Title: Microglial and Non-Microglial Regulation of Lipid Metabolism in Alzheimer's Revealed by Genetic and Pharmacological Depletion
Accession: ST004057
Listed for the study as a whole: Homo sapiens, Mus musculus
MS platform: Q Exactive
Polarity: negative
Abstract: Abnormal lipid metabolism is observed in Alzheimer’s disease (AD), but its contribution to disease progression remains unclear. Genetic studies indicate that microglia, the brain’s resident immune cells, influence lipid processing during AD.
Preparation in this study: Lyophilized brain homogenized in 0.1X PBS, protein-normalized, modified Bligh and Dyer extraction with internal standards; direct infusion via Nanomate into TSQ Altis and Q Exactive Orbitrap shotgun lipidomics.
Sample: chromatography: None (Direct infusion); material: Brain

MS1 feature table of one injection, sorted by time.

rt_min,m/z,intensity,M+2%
1.02,794.504,7.7e4,-
1.02,714.504,7.6e4,-
1.07,632.445,7.2e4,-
1.07,650.401,7.2e4,-
1.07,889.668,6.8e4,-
1.07,874.604,6.1e4,-
1.07,835.573,4.9e4,-
1.08,755.498,5.4e4,-
1.09,754.938,6.1e4,-
1.10,826.348,7.6e4,-
1.11,759.470,7.9e4,-
1.12,640.343,6.4e4,-
1.12,872.670,6.3e4,-
1.12,838.487,5.7e4,-
1.15,844.482,7.9e4,-
1.15,808.678,7.8e4,-
1.15,860.470,7.4e4,-
1.15,873.637,6.9e4,-
1.15,986.913,6.1e4,-
1.16,818.484,7.7e4,-
1.17,761.487,7.7e4,-
1.17,868.540,7.1e4,-
1.19,724.429,6.3e4,-
1.20,590.497,7.0e4,-
1.21,848.562,7.9e4,-
1.22,960.930,7.5e4,-
1.22,760.413,7.3e4,-
1.22,976.925,6.8e4,-
1.23,795.593,8.0e4,-
1.23,920.589,7.3e4,-
1.23,906.667,6.9e4,-
1.23,821.606,6.2e4,-
1.24,819.609,8.0e4,-
1.24,740.515,6.3e4,-
1.26,634.504,7.1e4,-
1.27,654.944,6.9e4,-
1.28,876.932,7.0e4,-
1.28,754.534,6.3e4,-
1.28,761.486,6.3e4,-
1.29,899.509,7.9e4,-
